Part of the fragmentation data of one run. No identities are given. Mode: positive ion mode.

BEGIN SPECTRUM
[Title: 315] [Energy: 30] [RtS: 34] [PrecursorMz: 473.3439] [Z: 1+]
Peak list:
59.0610 / 20.1
473.3445 / 100.0
END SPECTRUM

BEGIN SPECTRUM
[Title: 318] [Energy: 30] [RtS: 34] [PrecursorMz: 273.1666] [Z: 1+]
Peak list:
273.1670 / 100.0
END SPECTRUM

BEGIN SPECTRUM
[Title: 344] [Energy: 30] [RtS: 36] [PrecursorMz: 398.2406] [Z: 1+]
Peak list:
119.0855 / 0.6
398.2408 / 100.0
END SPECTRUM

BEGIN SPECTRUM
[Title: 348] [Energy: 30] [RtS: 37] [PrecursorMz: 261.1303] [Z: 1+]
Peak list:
261.1306 / 100.0
END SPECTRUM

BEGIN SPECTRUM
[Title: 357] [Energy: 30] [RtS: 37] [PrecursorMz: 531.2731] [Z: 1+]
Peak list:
119.0857 / 100.0
133.0648 / 13.0
335.2362 / 4.5
END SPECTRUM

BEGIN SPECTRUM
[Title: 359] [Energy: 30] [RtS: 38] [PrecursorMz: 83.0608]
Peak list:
55.0549 / 5.9
56.0502 / 3.9
83.0609 / 100.0
END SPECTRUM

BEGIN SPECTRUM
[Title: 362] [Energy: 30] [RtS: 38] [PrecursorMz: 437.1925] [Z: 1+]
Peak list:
303.1197 / 2.4
437.1930 / 100.0
END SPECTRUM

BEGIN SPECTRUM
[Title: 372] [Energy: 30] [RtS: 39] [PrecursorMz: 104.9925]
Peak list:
77.0391 / 48.4
78.0342 / 30.7
79.0548 / 100.0
95.0494 / 49.3
103.0545 / 66.2
END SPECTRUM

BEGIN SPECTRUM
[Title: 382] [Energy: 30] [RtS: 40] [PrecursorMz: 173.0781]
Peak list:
145.1012 / 0.8
173.0783 / 100.0
END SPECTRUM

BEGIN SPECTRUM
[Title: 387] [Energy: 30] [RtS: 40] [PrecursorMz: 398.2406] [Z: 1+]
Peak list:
398.2409 / 100.0
END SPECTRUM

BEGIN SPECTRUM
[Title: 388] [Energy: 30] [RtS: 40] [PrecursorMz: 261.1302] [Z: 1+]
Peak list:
261.1306 / 100.0
END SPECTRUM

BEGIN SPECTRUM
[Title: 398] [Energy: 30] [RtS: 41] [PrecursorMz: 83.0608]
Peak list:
55.0549 / 1.9
56.0501 / 3.1
83.0609 / 100.0
END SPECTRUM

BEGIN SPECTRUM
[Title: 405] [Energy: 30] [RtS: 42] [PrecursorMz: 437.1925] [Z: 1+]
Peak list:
303.1199 / 2.4
437.1930 / 100.0
END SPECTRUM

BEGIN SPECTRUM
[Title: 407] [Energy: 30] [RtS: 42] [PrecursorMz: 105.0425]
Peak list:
79.0546 / 33.4
79.9361 / 10.3
80.0208 / 9.3
103.0543 / 23.0
105.0450 / 100.0
END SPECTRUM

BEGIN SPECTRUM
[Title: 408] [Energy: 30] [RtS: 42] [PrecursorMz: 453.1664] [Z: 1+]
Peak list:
83.9900 / 0.8
89.0599 / 2.7
133.0854 / 2.1
139.9010 / 0.9
227.1878 / 1.7
273.0786 / 0.9
300.0880 / 2.0
348.3453 / 0.9
383.1287 / 1.0
385.9166 / 0.9
430.4147 / 1.1
435.3287 / 1.2
453.1649 / 100.0
END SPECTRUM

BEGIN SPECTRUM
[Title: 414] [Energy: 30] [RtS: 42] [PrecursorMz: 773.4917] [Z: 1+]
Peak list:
398.2411 / 100.0
END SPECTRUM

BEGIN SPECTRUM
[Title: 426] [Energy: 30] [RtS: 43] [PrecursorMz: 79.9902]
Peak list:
53.0393 / 100.0
END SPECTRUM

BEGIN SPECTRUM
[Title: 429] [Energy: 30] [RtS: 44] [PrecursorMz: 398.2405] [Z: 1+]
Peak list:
398.2409 / 100.0
END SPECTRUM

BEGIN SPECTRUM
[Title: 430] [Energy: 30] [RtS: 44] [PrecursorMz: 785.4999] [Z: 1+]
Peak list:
123.0554 / 100.0
439.2026 / 15.0
495.2652 / 92.7
551.3277 / 39.9
607.3899 / 7.4
END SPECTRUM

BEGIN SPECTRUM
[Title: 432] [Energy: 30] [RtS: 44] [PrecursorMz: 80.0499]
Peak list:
53.0392 / 1.4
80.0500 / 100.0
END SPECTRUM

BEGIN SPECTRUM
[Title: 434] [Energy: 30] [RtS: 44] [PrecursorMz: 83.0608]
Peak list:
55.0548 / 1.6
56.0501 / 3.3
83.0609 / 100.0
END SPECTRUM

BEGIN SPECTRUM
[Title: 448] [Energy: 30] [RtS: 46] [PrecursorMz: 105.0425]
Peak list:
68.0892 / 12.0
78.0342 / 11.2
79.0547 / 26.8
85.8934 / 10.0
103.0544 / 22.3
105.0450 / 100.0
END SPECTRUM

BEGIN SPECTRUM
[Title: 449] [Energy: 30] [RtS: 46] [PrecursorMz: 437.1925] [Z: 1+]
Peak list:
303.1197 / 2.4
437.1927 / 100.0
END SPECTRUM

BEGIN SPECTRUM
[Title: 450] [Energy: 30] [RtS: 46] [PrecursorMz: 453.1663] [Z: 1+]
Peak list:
85.8962 / 1.3
89.0600 / 1.8
121.1289 / 1.0
133.0857 / 2.4
134.0880 / 1.0
227.1790 / 1.0
227.1927 / 1.5
300.0682 / 1.3
309.7912 / 1.0
359.6754 / 0.9
420.7584 / 0.9
453.1650 / 100.0
END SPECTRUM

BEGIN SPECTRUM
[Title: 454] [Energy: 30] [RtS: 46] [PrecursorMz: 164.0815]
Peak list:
123.0555 / 100.0
END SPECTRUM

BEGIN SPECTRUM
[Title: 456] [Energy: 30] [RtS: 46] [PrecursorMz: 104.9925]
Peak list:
78.0343 / 40.7
79.0547 / 100.0
94.0536 / 33.3
103.0544 / 97.8
END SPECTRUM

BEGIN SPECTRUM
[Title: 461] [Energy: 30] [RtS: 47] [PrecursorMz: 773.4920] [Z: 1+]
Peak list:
398.2410 / 100.0
END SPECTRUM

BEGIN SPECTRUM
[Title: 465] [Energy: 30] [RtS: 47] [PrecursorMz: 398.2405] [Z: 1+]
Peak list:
398.2408 / 100.0
END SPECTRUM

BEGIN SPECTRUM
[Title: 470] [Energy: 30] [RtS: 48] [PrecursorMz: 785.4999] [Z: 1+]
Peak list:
123.0554 / 100.0
439.2024 / 17.9
495.2652 / 98.4
551.3276 / 43.5
607.3899 / 7.7
END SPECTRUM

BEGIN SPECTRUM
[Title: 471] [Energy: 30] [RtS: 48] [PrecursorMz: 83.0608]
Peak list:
55.0549 / 1.7
56.0501 / 4.6
83.0608 / 100.0
END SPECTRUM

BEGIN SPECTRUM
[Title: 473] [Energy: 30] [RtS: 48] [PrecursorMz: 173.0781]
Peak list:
72.0814 / 0.6
102.0550 / 0.5
130.1588 / 0.8
145.1010 / 0.8
173.0782 / 100.0
END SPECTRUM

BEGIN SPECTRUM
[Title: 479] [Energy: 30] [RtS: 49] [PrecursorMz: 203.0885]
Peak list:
160.0755 / 0.6
161.0789 / 3.2
203.0889 / 100.0
END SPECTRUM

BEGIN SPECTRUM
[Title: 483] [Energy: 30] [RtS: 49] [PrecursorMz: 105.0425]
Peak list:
60.0814 / 9.3
79.0545 / 26.3
103.0544 / 14.9
105.0449 / 100.0
END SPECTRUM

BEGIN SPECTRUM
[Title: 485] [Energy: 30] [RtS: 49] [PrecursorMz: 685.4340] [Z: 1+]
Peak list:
670.4103 / 0.6
685.4344 / 100.0
END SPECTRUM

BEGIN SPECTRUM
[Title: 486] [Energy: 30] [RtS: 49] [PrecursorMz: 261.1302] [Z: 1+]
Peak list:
261.1305 / 100.0
END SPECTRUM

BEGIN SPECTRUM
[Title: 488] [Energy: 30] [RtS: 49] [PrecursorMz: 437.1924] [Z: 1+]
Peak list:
303.1196 / 2.1
437.1927 / 100.0
END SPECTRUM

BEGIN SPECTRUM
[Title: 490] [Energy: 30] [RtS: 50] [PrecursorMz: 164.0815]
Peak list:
123.0554 / 100.0
END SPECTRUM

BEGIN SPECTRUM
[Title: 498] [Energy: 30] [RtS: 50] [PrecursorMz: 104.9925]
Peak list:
52.0152 / 34.0
79.0547 / 100.0
100.0173 / 33.6
103.0544 / 78.8
END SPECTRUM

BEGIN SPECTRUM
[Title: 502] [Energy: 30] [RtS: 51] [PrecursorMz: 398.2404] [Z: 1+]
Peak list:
398.2409 / 100.0
END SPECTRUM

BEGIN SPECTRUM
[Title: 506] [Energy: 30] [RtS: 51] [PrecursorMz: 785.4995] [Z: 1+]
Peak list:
123.0554 / 100.0
439.2025 / 16.4
495.2653 / 95.4
551.3278 / 43.7
607.3901 / 7.6
END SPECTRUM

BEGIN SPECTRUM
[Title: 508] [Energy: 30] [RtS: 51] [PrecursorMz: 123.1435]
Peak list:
78.0343 / 14.3
80.0500 / 100.0
96.0447 / 19.2
106.0290 / 13.1
123.1431 / 5.0
END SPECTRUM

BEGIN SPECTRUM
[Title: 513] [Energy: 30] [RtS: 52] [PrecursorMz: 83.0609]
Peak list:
55.0549 / 1.4
56.0501 / 4.3
83.0609 / 100.0
END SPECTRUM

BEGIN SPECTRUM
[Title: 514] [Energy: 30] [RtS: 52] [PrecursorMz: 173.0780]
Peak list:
130.1588 / 0.5
173.0783 / 100.0
END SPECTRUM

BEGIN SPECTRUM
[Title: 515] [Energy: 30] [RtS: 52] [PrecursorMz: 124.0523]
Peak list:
79.0377 / 13.0
80.0500 / 25.0
81.0533 / 100.0
96.0448 / 4.7
97.0481 / 23.6
107.0324 / 14.7
END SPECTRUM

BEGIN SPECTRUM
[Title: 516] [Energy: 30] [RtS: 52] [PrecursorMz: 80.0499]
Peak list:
53.0392 / 1.5
80.0500 / 100.0
END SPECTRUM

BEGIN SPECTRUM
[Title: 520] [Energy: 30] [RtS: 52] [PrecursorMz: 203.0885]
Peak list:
203.0889 / 100.0
END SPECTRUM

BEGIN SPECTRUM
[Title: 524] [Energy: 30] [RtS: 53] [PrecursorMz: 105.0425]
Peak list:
55.9747 / 4.3
60.9767 / 4.7
64.0899 / 4.8
70.0104 / 4.3
78.0342 / 6.3
79.0546 / 11.5
103.0544 / 10.0
105.0449 / 100.0
END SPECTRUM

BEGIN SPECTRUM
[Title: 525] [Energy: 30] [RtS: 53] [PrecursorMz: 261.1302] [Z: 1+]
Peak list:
261.1305 / 100.0
END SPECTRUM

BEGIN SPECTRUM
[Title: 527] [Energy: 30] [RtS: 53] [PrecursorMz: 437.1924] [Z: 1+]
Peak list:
303.1197 / 2.6
437.1928 / 100.0
END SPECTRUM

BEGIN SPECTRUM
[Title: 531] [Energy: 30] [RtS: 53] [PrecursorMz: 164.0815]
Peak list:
123.0554 / 100.0
END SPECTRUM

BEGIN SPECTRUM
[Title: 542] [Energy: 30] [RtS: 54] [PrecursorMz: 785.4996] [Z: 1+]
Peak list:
123.0554 / 100.0
439.2025 / 17.3
495.2652 / 91.1
551.3277 / 40.1
607.3898 / 7.6
END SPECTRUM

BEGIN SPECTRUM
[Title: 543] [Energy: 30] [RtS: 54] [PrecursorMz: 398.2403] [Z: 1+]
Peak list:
398.2410 / 100.0
END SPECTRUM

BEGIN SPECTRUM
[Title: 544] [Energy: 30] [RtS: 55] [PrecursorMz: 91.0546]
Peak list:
65.0392 / 13.8
91.0547 / 100.0
END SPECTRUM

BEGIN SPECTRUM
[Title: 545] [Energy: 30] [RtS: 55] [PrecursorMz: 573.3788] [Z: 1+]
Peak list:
91.0546 / 32.5
106.0653 / 2.8
181.1009 / 7.8
198.1275 / 100.0
END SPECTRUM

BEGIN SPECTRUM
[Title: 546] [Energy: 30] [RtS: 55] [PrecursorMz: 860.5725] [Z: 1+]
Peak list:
91.0547 / 54.2
106.0654 / 4.0
181.1009 / 10.4
198.1275 / 100.0
END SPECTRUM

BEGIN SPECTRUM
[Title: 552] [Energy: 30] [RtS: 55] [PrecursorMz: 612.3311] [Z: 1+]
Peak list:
91.0546 / 35.0
106.0654 / 2.8
181.1009 / 8.5
198.1275 / 100.0
END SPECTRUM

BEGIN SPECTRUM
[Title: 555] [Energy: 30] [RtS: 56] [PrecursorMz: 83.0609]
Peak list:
55.0548 / 1.7
56.0501 / 4.1
83.0609 / 100.0
END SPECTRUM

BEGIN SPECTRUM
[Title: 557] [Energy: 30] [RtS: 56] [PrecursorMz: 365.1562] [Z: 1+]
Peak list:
231.0836 / 2.0
365.1566 / 100.0
END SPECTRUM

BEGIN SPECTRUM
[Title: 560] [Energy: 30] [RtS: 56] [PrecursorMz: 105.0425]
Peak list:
56.4781 / 37.6
75.1489 / 39.1
91.2301 / 36.9
95.6640 / 33.9
105.0449 / 100.0
END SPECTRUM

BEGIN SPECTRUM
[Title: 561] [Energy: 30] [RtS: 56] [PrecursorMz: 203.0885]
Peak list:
115.9543 / 1.1
133.9647 / 0.7
156.9805 / 0.5
203.0888 / 100.0
END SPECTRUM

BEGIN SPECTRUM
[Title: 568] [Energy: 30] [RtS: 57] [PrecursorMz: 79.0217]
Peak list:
61.0113 / 20.9
62.0191 / 5.5
62.9905 / 2.2
63.9984 / 54.0
79.0218 / 100.0
END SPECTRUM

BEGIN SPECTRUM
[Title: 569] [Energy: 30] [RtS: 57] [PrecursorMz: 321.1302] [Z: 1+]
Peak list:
187.0573 / 0.8
321.1304 / 100.0
END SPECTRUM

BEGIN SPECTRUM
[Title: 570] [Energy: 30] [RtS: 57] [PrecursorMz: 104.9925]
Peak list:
79.0547 / 100.0
END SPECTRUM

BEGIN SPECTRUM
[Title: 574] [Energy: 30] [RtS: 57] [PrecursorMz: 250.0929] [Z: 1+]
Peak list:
136.0617 / 100.0
250.0931 / 12.2
END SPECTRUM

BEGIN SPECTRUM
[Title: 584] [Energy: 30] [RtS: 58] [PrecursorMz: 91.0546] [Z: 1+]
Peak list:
65.0392 / 14.5
91.0547 / 100.0
END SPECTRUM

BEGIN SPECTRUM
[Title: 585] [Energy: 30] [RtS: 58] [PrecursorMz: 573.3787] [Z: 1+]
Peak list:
91.0546 / 30.5
106.0654 / 3.2
181.1009 / 8.4
198.1276 / 100.0
END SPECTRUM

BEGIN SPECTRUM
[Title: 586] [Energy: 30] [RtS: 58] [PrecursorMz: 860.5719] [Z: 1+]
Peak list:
91.0547 / 55.3
106.0654 / 4.3
181.1009 / 10.8
198.1276 / 100.0
END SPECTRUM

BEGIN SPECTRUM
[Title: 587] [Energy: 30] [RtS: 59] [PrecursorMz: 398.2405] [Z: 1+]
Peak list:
398.2410 / 100.0
END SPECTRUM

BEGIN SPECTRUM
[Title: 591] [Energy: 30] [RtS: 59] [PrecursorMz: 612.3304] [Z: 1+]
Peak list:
91.0546 / 37.5
106.0654 / 3.2
181.1009 / 8.3
198.1275 / 100.0
END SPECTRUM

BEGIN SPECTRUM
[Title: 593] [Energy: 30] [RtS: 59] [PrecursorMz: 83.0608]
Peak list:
55.0549 / 2.2
56.0501 / 3.9
83.0609 / 100.0
END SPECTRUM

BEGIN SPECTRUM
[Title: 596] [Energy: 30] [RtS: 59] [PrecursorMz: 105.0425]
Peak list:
63.9608 / 62.4
79.0547 / 100.0
END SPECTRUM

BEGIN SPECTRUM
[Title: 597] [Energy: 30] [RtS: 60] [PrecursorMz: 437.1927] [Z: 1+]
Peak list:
303.1197 / 2.5
437.1927 / 100.0
END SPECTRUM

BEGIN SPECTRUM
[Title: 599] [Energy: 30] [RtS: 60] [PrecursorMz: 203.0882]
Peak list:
86.0969 / 35.0
115.9541 / 0.7
203.0888 / 100.0
END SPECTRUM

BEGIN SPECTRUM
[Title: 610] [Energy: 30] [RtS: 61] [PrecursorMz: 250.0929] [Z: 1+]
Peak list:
136.0617 / 100.0
250.0930 / 12.2
END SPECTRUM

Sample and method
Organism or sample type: Mus musculus
Acquired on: Thermo Q Exactive HF-X Orbitrap
Treatment: fasting 18 h
Material: Liver
Method: HILIC positive mode
Extract: acetonitrile/methanol/water 4/4/2
Genotype: hepatic Pptc7 knockout
This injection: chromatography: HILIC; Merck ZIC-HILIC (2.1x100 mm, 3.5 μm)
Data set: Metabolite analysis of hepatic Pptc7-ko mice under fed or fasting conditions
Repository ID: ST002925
